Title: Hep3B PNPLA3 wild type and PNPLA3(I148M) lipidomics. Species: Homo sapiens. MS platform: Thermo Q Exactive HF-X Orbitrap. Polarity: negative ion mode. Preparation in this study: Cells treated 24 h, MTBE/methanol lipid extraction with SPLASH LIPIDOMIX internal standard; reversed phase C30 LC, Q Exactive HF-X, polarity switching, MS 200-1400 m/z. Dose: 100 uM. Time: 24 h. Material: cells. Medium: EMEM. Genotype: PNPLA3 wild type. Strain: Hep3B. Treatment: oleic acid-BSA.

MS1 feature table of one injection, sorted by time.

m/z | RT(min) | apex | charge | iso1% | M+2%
395.3893 | 15.16 | 2.5e5 | 1 | 32 | -
425.4001 | 15.16 | 2.2e5 | 1 | 33 | -
294.9529 | 15.16 | 2.2e5 | - | - | -
537.5251 | 15.16 | 1.8e5 | 1 | 51 | -
846.6698 | 15.16 | 1.4e5 | 1 | 38 | -
212.9104 | 15.16 | 1.3e5 | - | - | -
440.8888 | 15.16 | 1.3e5 | - | - | -
203.0597 | 15.16 | 1.2e5 | - | - | -
372.9014 | 15.16 | 1.1e5 | - | - | -
565.5566 | 15.16 | 1.0e5 | 1 | 51 | -
299.2591 | 15.16 | 8.8e4 | - | - | -
1340.0675 | 15.16 | 8.4e4 | 1 | 94 | -
239.0922 | 15.16 | 8.4e4 | - | - | -
727.5997 | 15.16 | 8.4e4 | 1 | 58 | -
394.8923 | 15.16 | 7.9e4 | - | - | -
664.5896 | 15.16 | 6.7e4 | - | - | -
312.1720 | 15.16 | 6.7e4 | - | - | -
665.2223 | 15.16 | 6.2e4 | - | - | -
369.3374 | 15.16 | 6.0e4 | - | - | -
797.4121 | 15.16 | 5.1e4 | - | - | -
243.1600 | 15.16 | 5.0e4 | - | - | -
283.1916 | 15.16 | 4.3e4 | - | - | -
285.2435 | 15.16 | 4.2e4 | - | - | -
655.5079 | 15.17 | 3.6e5 | 1 | 57 | -
708.5475 | 15.17 | 2.6e5 | - | - | -
446.9057 | 15.17 | 2.3e5 | - | - | -
228.9054 | 15.17 | 2.3e5 | - | - | -
304.9139 | 15.17 | 2.2e5 | - | - | -
277.1445 | 15.17 | 1.8e5 | - | - | -
581.5273 | 15.17 | 1.7e5 | 1 | 36 | 44
236.1052 | 15.17 | 1.6e5 | - | - | -
397.3685 | 15.17 | 1.3e5 | 1 | 28 | -
551.5409 | 15.17 | 1.3e5 | 1 | 55 | -
204.9701 | 15.17 | 1.1e5 | - | - | -
744.5981 | 15.17 | 1.0e5 | - | - | -
332.9219 | 15.17 | 9.9e4 | - | - | -
297.2434 | 15.17 | 9.2e4 | - | - | -
706.5984 | 15.17 | 9.1e4 | - | - | -
773.6417 | 15.17 | 8.3e4 | 1 | 75 | -
281.2487 | 15.17 | 7.9e4 | - | - | -
658.5113 | 15.17 | 7.8e4 | - | - | -
1007.8977 | 15.17 | 7.8e4 | 1 | 79 | -
414.8895 | 15.17 | 7.6e4 | - | - | -
539.5048 | 15.17 | 7.5e4 | - | - | -
733.5246 | 15.17 | 7.2e4 | - | - | -
334.9972 | 15.17 | 6.7e4 | - | - | -
579.5721 | 15.17 | 6.6e4 | - | - | -
493.4629 | 15.17 | 6.5e4 | - | - | -
482.8768 | 15.17 | 6.4e4 | - | - | -
285.2071 | 15.17 | 6.3e4 | - | - | -
402.9847 | 15.17 | 5.9e4 | - | - | -
462.8798 | 15.17 | 5.9e4 | - | - | -
306.9190 | 15.17 | 5.9e4 | - | - | -
348.9541 | 15.17 | 5.8e4 | - | - | -
480.1635 | 15.17 | 5.8e4 | - | - | -
329.2333 | 15.17 | 5.7e4 | - | - | -
242.1760 | 15.17 | 5.6e4 | - | - | -
398.9120 | 15.17 | 5.6e4 | - | - | -
328.9036 | 15.17 | 5.4e4 | - | - | -
462.3225 | 15.17 | 5.4e4 | - | - | -
521.4938 | 15.17 | 5.1e4 | - | - | -
556.5014 | 15.17 | 5.1e4 | - | - | -
268.9542 | 15.17 | 4.9e4 | - | - | -
527.3380 | 15.17 | 4.7e4 | - | - | -
303.9137 | 15.17 | 4.6e4 | - | - | -
479.4469 | 15.17 | 4.4e4 | - | - | -
550.8641 | 15.17 | 4.4e4 | - | - | -
423.4210 | 15.17 | 4.2e4 | - | - | -
260.9162 | 15.17 | 4.2e4 | - | - | -
481.3323 | 15.19 | 3.1e5 | 1 | 35 | -
765.5698 | 15.19 | 1.5e5 | 1 | 51 | -
300.9741 | 15.19 | 1.3e5 | - | - | -
1314.0627 | 15.19 | 1.2e5 | 1 | 83 | 46
906.6347 | 15.19 | 1.0e5 | 1 | 57 | -
479.1613 | 15.19 | 9.1e4 | - | - | -
383.3531 | 15.19 | 6.9e4 | - | - | -
238.9317 | 15.19 | 6.3e4 | - | - | -
430.9299 | 15.19 | 6.1e4 | - | - | -
761.6060 | 15.19 | 6.0e4 | - | - | -
220.1466 | 15.19 | 4.9e4 | - | - | -
1047.6226 | 15.19 | 4.7e4 | - | - | -
488.8934 | 15.19 | 4.5e4 | - | - | -
834.5286 | 15.19 | 4.5e4 | - | - | -
286.0269 | 15.19 | 4.4e4 | - | - | -
1396.8757 | 15.19 | 4.2e4 | - | - | -
248.9721 | 15.20 | 3.1e5 | - | - | -
709.6467 | 15.20 | 2.6e5 | 1 | 52 | -
520.9101 | 15.20 | 1.8e5 | - | - | -
452.9229 | 15.20 | 1.8e5 | - | - | -
814.6424 | 15.20 | 1.8e5 | 1 | 55 | -
514.8932 | 15.20 | 1.5e5 | - | - | -
702.5457 | 15.20 | 1.2e5 | 1 | 49 | -
1310.0734 | 15.20 | 7.4e4 | - | - | -
400.9092 | 15.20 | 7.3e4 | - | - | -
754.5762 | 15.20 | 7.2e4 | - | - | -
582.8805 | 15.20 | 6.9e4 | - | - | -
970.7197 | 15.20 | 6.6e4 | 1 | 82 | -
409.3113 | 15.20 | 6.4e4 | - | - | -
250.1088 | 15.20 | 5.4e4 | - | - | -
541.4832 | 15.20 | 5.3e4 | - | - | -
247.8194 | 15.20 | 4.9e4 | - | - | -
265.1478 | 15.20 | 4.6e4 | - | - | -
468.8967 | 15.20 | 4.6e4 | - | - | -
295.2277 | 15.20 | 4.3e4 | - | - | -
556.8811 | 15.20 | 4.2e4 | - | - | -
499.4356 | 15.22 | 1.4e5 | 1 | 48 | -
555.4985 | 15.22 | 1.4e5 | - | - | -
864.5747 | 15.22 | 8.3e4 | 1 | 51 | -
826.5594 | 15.22 | 7.5e4 | - | - | -
1084.7132 | 15.22 | 7.3e4 | 1 | 73 | -
528.4697 | 15.22 | 6.3e4 | - | - | -
685.5895 | 15.22 | 5.9e4 | - | - | -
315.2538 | 15.22 | 5.6e4 | - | - | -
530.8672 | 15.22 | 4.7e4 | - | - | -
596.5624 | 15.23 | 2.5e5 | 1 | 36 | -
329.0326 | 15.23 | 2.2e5 | - | - | -
1208.7893 | 15.23 | 5.7e4 | 1 | 57 | -
1068.6865 | 15.26 | 9.7e4 | 1 | 69 | -
700.6100 | 15.26 | 6.7e4 | 1 | 48 | -
430.0691 | 15.26 | 5.0e4 | - | - | -
768.5973 | 15.27 | 7.3e4 | - | - | -
664.5502 | 15.27 | 5.8e4 | - | - | -
1192.7939 | 15.27 | 4.2e4 | - | - | -
869.6782 | 15.29 | 1.5e5 | - | - | -
824.6631 | 15.29 | 1.5e5 | 1 | 51 | 15
1032.7212 | 15.29 | 1.4e5 | 1 | 60 | 35
938.6562 | 15.29 | 1.3e5 | 1 | 60 | 19
271.0160 | 15.31 | 2.5e5 | - | - | -
737.5807 | 15.31 | 5.0e4 | - | - | -
314.1123 | 15.31 | 4.5e4 | - | - | -
1187.7510 | 15.32 | 9.7e4 | 1 | 84 | -
843.5945 | 15.32 | 8.1e4 | - | - | -
221.8785 | 15.32 | 4.9e4 | - | - | -
212.9645 | 15.32 | 4.3e4 | - | - | -
820.5889 | 15.34 | 1.0e5 | 1 | 53 | -
275.0764 | 15.34 | 4.5e4 | - | - | -
1534.8980 | 15.34 | 4.4e4 | 1 | 88 | -
742.6320 | 15.35 | 5.8e4 | - | - | -
953.6199 | 15.35 | 4.5e4 | - | - | -
230.9314 | 15.37 | 4.2e4 | - | - | -
762.6013 | 15.38 | 2.0e5 | - | - | -
872.6368 | 15.38 | 9.2e4 | 1 | 55 | -
886.6370 | 15.38 | 7.6e4 | - | - | -
678.5491 | 15.38 | 6.9e4 | - | - | -
696.6157 | 15.38 | 4.6e4 | - | - | -
846.6235 | 15.40 | 3.6e5 | - | - | -
764.6052 | 15.40 | 9.4e4 | 1 | 47 | -
219.8783 | 15.40 | 8.0e4 | - | - | -
757.6225 | 15.40 | 6.3e4 | 1 | 52 | -
910.6539 | 15.40 | 6.3e4 | - | - | -
846.5641 | 15.41 | 9.4e4 | 1 | 55 | -
840.6579 | 15.43 | 1.6e5 | 1 | 62 | -
1246.7647 | 15.43 | 1.2e5 | 1 | 65 | 47
820.6075 | 15.43 | 9.2e4 | 1 | 49 | -
944.7046 | 15.43 | 8.5e4 | 1 | 63 | -
216.8792 | 15.43 | 6.8e4 | - | - | -
860.5900 | 15.43 | 5.5e4 | - | - | -
1255.7710 | 15.43 | 4.4e4 | 1 | 88 | -
1369.8570 | 15.44 | 3.4e5 | 1 | 74 | 38
681.5794 | 15.44 | 2.8e5 | 1 | 44 | 8
654.5601 | 15.44 | 2.6e5 | - | - | -
847.6261 | 15.44 | 1.8e5 | 1 | 52 | 27
618.5826 | 15.44 | 1.6e5 | 1 | 44 | -
1058.6968 | 15.44 | 6.7e4 | 1 | 54 | -
224.8799 | 15.44 | 5.2e4 | - | - | -
1132.7758 | 15.44 | 4.5e4 | - | - | -
808.5867 | 15.46 | 2.4e5 | 1 | 53 | -
1331.8176 | 15.46 | 1.4e5 | 1 | 67 | 41
747.5961 | 15.46 | 1.4e5 | 1 | 33 | -
763.6047 | 15.46 | 1.2e5 | - | - | -
908.6431 | 15.46 | 6.1e4 | 1 | 61 | -
1437.8439 | 15.46 | 6.1e4 | 1 | 81 | -
657.5630 | 15.46 | 5.2e4 | - | - | -
234.9291 | 15.46 | 5.1e4 | - | - | -
958.6283 | 15.46 | 5.0e4 | - | - | -
678.6042 | 15.48 | 3.1e5 | 1 | 42 | -
919.6291 | 15.48 | 6.9e4 | - | - | -
218.8776 | 15.48 | 5.4e4 | - | - | -
202.9285 | 15.48 | 4.2e4 | - | - | -
622.5783 | 15.49 | 3.1e5 | 1 | 44 | 12
690.5660 | 15.49 | 2.5e5 | 1 | 47 | 11
730.5763 | 15.49 | 1.0e5 | 1 | 48 | -
241.9960 | 15.51 | 8.8e4 | - | - | -
1182.7743 | 15.51 | 6.4e4 | 1 | 74 | -
1401.8844 | 15.51 | 4.5e4 | - | - | -
628.5443 | 15.52 | 3.1e5 | 1 | 47 | 35
655.5635 | 15.52 | 3.0e5 | 1 | 45 | -
752.5505 | 15.52 | 7.8e4 | 1 | 47 | -
592.5676 | 15.54 | 2.1e5 | - | - | -
822.6027 | 15.54 | 1.5e5 | - | - | -
816.6120 | 15.54 | 1.2e5 | - | - | -
783.6407 | 15.54 | 7.3e4 | - | - | -
666.5102 | 15.54 | 5.8e4 | - | - | -
244.9005 | 15.55 | 4.2e4 | - | - | -
300.0965 | 15.57 | 1.2e5 | - | - | -
1192.7936 | 15.58 | 1.7e5 | - | - | -
1052.6929 | 15.60 | 3.3e5 | 1 | 86 | 47
911.6481 | 15.60 | 2.1e5 | 1 | 44 | 29
1154.7778 | 15.60 | 1.6e5 | 1 | 72 | -
673.4817 | 15.60 | 1.5e5 | - | - | -
893.6475 | 15.60 | 1.3e5 | - | - | -
344.9790 | 15.60 | 9.3e4 | - | - | -
979.6356 | 15.60 | 7.0e4 | 1 | 71 | -
690.9490 | 15.61 | 8.9e4 | - | - | -
784.6440 | 15.61 | 5.4e4 | - | - | -
647.4661 | 15.63 | 1.0e5 | 1 | 44 | -
690.2735 | 15.63 | 1.0e5 | - | - | -
221.1542 | 15.63 | 8.4e4 | - | - | -
685.3435 | 15.63 | 7.3e4 | - | - | -
758.2110 | 15.63 | 6.9e4 | - | - | -
215.1284 | 15.63 | 6.0e4 | - | - | -
764.6027 | 15.64 | 3.2e5 | 1 | 43 | -
776.6414 | 15.64 | 1.7e5 | - | - | -
871.6637 | 15.64 | 1.2e5 | - | - | -
866.6285 | 15.64 | 1.1e5 | - | - | -
1130.6293 | 15.64 | 8.8e4 | - | - | -
302.8318 | 15.64 | 6.5e4 | - | - | -
699.4970 | 15.64 | 6.2e4 | - | - | -
808.6672 | 15.66 | 4.2e5 | 1 | 42 | 16
652.5892 | 15.66 | 2.7e5 | 1 | 58 | -
696.6144 | 15.66 | 2.3e5 | 1 | 54 | -
761.6394 | 15.66 | 1.9e5 | 1 | 57 | -
720.5774 | 15.66 | 1.8e5 | 1 | 67 | -
990.6466 | 15.66 | 1.5e5 | - | - | -
473.2824 | 15.66 | 1.4e5 | 1 | 45 | -
610.5611 | 15.66 | 1.3e5 | 1 | 40 | -
858.1601 | 15.66 | 1.1e5 | - | - | -
539.5045 | 15.66 | 8.5e4 | - | - | -
397.3685 | 15.66 | 8.1e4 | - | - | -
462.3225 | 15.66 | 7.5e4 | - | - | -
894.6534 | 15.66 | 7.3e4 | - | - | -
695.9259 | 15.66 | 7.1e4 | - | - | -
681.6128 | 15.66 | 6.2e4 | - | - | -
865.0430 | 15.67 | 1.7e5 | - | - | -
850.4014 | 15.67 | 1.7e5 | - | - | -
810.6008 | 15.67 | 1.2e5 | - | - | -
1667.3465 | 15.67 | 1.0e5 | 1 | 103 | -
214.6697 | 15.67 | 6.8e4 | - | - | -
709.6465 | 15.69 | 3.1e5 | 1 | 58 | -
592.5670 | 15.69 | 2.7e5 | 1 | 50 | -
701.5848 | 15.69 | 2.4e5 | 1 | 41 | -
909.6890 | 15.69 | 1.6e5 | - | - | -
743.5958 | 15.69 | 1.6e5 | - | - | -
1009.6239 | 15.69 | 1.0e5 | 1 | 81 | -
866.0613 | 15.69 | 1.0e5 | - | - | -
1075.8854 | 15.69 | 1.0e5 | 1 | 56 | -
271.2280 | 15.69 | 8.1e4 | - | - | -
207.0883 | 15.69 | 7.5e4 | - | - | -
742.6339 | 15.69 | 5.7e4 | - | - | -
556.5014 | 15.69 | 5.5e4 | - | - | -
723.6269 | 15.69 | 5.5e4 | - | - | -
693.6517 | 15.70 | 3.5e5 | 1 | 54 | -
1055.6204 | 15.70 | 2.6e5 | 1 | 48 | -
874.6671 | 15.70 | 2.4e5 | 1 | 55 | -
941.6378 | 15.70 | 2.1e5 | 1 | 92 | -
792.6133 | 15.70 | 1.9e5 | - | - | -
811.5818 | 15.70 | 1.7e5 | 1 | 52 | -
481.3322 | 15.70 | 1.6e5 | - | - | -
677.5449 | 15.70 | 1.6e5 | 1 | 52 | -
214.4184 | 15.70 | 1.2e5 | - | - | -
943.7120 | 15.70 | 1.2e5 | - | - | -
851.3906 | 15.70 | 1.0e5 | - | - | -
1039.6438 | 15.70 | 8.9e4 | - | - | -
777.5484 | 15.70 | 8.5e4 | - | - | -
1008.9012 | 15.70 | 8.0e4 | - | - | -
795.5894 | 15.70 | 7.0e4 | - | - | -
1061.6374 | 15.72 | 3.8e5 | 1 | 53 | -
858.1213 | 15.72 | 1.4e5 | - | - | -
796.5879 | 15.72 | 1.1e5 | - | - | -
858.2147 | 15.72 | 1.0e5 | - | - | -
1806.3261 | 15.72 | 9.7e4 | 1 | 115 | -
214.4247 | 15.72 | 8.4e4 | - | - | -
727.5993 | 15.72 | 7.8e4 | - | - | -
480.1632 | 15.72 | 6.2e4 | - | - | -
685.5059 | 15.72 | 4.6e4 | - | - | -
777.6355 | 15.73 | 3.3e5 | 1 | 44 | -
1095.8537 | 15.73 | 3.1e5 | 1 | 77 | 28
971.6562 | 15.73 | 2.3e5 | 1 | 56 | -
1738.3384 | 15.73 | 1.9e5 | 1 | 93 | 65
857.2000 | 15.73 | 1.6e5 | - | - | -
984.8420 | 15.73 | 8.9e4 | - | - | -
744.5969 | 15.73 | 6.5e4 | - | - | -
297.1621 | 15.73 | 6.0e4 | - | - | -
847.6484 | 15.75 | 3.0e5 | 1 | 61 | 50
857.5983 | 15.75 | 2.4e5 | - | - | -
769.5721 | 15.75 | 2.2e5 | - | - | -
214.3794 | 15.75 | 1.4e5 | - | - | -
1123.6081 | 15.75 | 1.2e5 | 1 | 68 | -
581.5267 | 15.75 | 1.2e5 | 1 | 55 | -
649.5136 | 15.75 | 9.9e4 | - | - | -
841.6244 | 15.75 | 7.4e4 | - | - | -
1040.6453 | 15.75 | 7.0e4 | - | - | -
744.5542 | 15.75 | 6.5e4 | - | - | -
1129.6239 | 15.76 | 1.5e5 | - | - | -
1007.8986 | 15.76 | 1.0e5 | - | - | -
1585.2604 | 15.76 | 1.0e5 | 1 | 71 | -
977.6772 | 15.76 | 7.6e4 | - | - | -
1611.2765 | 15.76 | 7.5e4 | 1 | 124 | -
800.6629 | 15.76 | 6.3e4 | - | - | -
795.6361 | 15.78 | 1.9e5 | - | - | -
908.5622 | 15.78 | 1.0e5 | 1 | 46 | -
870.6672 | 15.78 | 7.8e4 | - | - | -
934.5791 | 15.78 | 6.9e4 | - | - | -
829.5915 | 15.78 | 6.1e4 | - | - | -
816.5749 | 15.78 | 5.1e4 | - | - | -
359.0709 | 15.78 | 5.1e4 | - | - | -
840.5738 | 15.79 | 3.5e5 | 1 | 49 | 23
866.5893 | 15.79 | 2.6e5 | 1 | 47 | 23
411.3842 | 15.79 | 9.2e4 | - | - | -
1063.6445 | 15.79 | 7.3e4 | - | - | -
799.5636 | 15.79 | 5.9e4 | - | - | -
872.5645 | 15.79 | 5.0e4 | - | - | -
738.5867 | 15.81 | 1.4e5 | 1 | 39 | -
482.3357 | 15.81 | 7.9e4 | - | - | -
1191.5937 | 15.81 | 7.7e4 | 1 | 79 | -
670.5992 | 15.81 | 7.7e4 | - | - | -
666.5099 | 15.81 | 6.6e4 | - | - | -
329.2334 | 15.81 | 5.3e4 | - | - | -
703.5919 | 15.81 | 4.8e4 | - | - | -
512.4776 | 15.81 | 4.4e4 | - | - | -
681.5791 | 15.82 | 3.1e5 | 1 | 43 | -
691.5685 | 15.82 | 2.0e5 | 1 | 63 | -
1399.8652 | 15.82 | 2.0e5 | 1 | 53 | 29
1409.8883 | 15.82 | 1.6e5 | 1 | 87 | -
778.5618 | 15.82 | 1.2e5 | 1 | 54 | -
750.6271 | 15.82 | 8.8e4 | - | - | -
1120.7770 | 15.82 | 8.1e4 | - | - | -
766.5387 | 15.82 | 7.1e4 | - | - | -
926.6151 | 15.82 | 6.7e4 | - | - | -
807.5948 | 15.82 | 4.6e4 | - | - | -
760.5126 | 15.82 | 4.5e4 | - | - | -
527.3378 | 15.82 | 4.3e4 | - | - | -
846.6003 | 15.84 | 3.4e5 | 1 | 60 | -
654.5601 | 15.84 | 3.3e5 | 1 | 44 | 28
746.5715 | 15.84 | 1.4e5 | 1 | 68 | 28
1234.7645 | 15.84 | 1.2e5 | - | - | -
367.2643 | 15.84 | 1.1e5 | - | - | -
1163.7524 | 15.84 | 9.0e4 | 1 | 61 | -
1077.6099 | 15.84 | 7.3e4 | - | - | -
855.6610 | 15.84 | 6.6e4 | - | - | -
478.1629 | 15.84 | 4.2e4 | - | - | -
818.6290 | 15.85 | 1.7e5 | 1 | 54 | -
1198.8039 | 15.85 | 1.6e5 | 1 | 60 | -
929.6300 | 15.85 | 6.0e4 | - | - | -
900.5987 | 15.85 | 5.3e4 | - | - | -
782.6524 | 15.87 | 2.4e5 | 1 | 56 | -
1222.8034 | 15.88 | 1.6e5 | 1 | 62 | 22
1189.7660 | 15.88 | 1.3e5 | 1 | 50 | -
723.4976 | 15.88 | 4.7e4 | - | - | -
916.6010 | 15.90 | 1.3e5 | 1 | 56 | -
679.6079 | 15.90 | 5.7e4 | - | - | -
1075.8849 | 15.90 | 5.6e4 | - | - | -
870.6215 | 15.91 | 1.9e5 | 1 | 50 | -
858.6297 | 15.93 | 2.4e5 | - | - | -
928.6265 | 15.93 | 1.3e5 | - | - | -
983.6124 | 15.93 | 5.9e4 | - | - | -
955.6442 | 15.94 | 6.8e4 | - | - | -
841.6276 | 15.94 | 6.7e4 | 1 | 57 | -
552.5443 | 15.96 | 4.6e4 | - | - | -
757.6476 | 15.96 | 4.5e4 | - | - | -
828.5786 | 15.96 | 4.5e4 | - | - | -
868.6447 | 15.97 | 1.8e5 | - | - | -
874.6295 | 15.97 | 1.5e5 | 1 | 41 | -
1644.3353 | 15.97 | 1.1e5 | 1 | 87 | 49
821.6321 | 15.97 | 1.0e5 | 1 | 48 | 43
1618.3194 | 15.97 | 6.3e4 | 1 | 96 | -
1035.6225 | 15.99 | 1.5e5 | - | - | -
1029.6059 | 15.99 | 7.5e4 | - | - | -
1103.6099 | 15.99 | 7.1e4 | 1 | 68 | -
826.6322 | 15.99 | 5.1e4 | - | - | -
957.6062 | 15.99 | 4.7e4 | - | - | -
951.6749 | 15.99 | 4.6e4 | - | - | -
285.2071 | 15.99 | 4.6e4 | - | - | -
640.5889 | 16.00 | 1.2e5 | 1 | 43 | -
657.4745 | 16.00 | 9.9e4 | - | - | -
664.6225 | 16.00 | 6.2e4 | - | - | -
918.6205 | 16.00 | 5.3e4 | 1 | 75 | -
917.6958 | 16.00 | 5.1e4 | 1 | 57 | -
710.6281 | 16.02 | 3.8e5 | 1 | 46 | 13
708.5774 | 16.02 | 9.2e4 | 1 | 61 | -
1097.5917 | 16.02 | 6.6e4 | 1 | 66 | -
760.5133 | 16.02 | 4.7e4 | - | - | -
311.2229 | 16.02 | 4.4e4 | - | - | -
742.5749 | 16.02 | 4.4e4 | - | - | -
967.6353 | 16.03 | 3.6e5 | 1 | 45 | 20
961.6198 | 16.03 | 1.5e5 | 1 | 61 | -
1036.6261 | 16.03 | 9.9e4 | - | - | -
835.6722 | 16.03 | 8.9e4 | - | - | -
889.6182 | 16.03 | 6.1e4 | - | - | -
916.6363 | 16.03 | 4.9e4 | - | - | -
774.6431 | 16.03 | 4.9e4 | - | - | -
1165.5807 | 16.03 | 4.6e4 | - | - | -
954.6424 | 16.05 | 9.5e4 | - | - | -
869.6465 | 16.05 | 8.2e4 | - | - | -
831.7334 | 16.05 | 7.9e4 | - | - | -
707.5841 | 16.05 | 6.1e4 | - | - | -
230.9859 | 16.05 | 4.3e4 | - | - | -
894.6598 | 16.06 | 1.4e5 | 1 | 57 | -
786.6037 | 16.06 | 1.0e5 | 1 | 46 | -
945.6394 | 16.06 | 6.1e4 | - | - | -
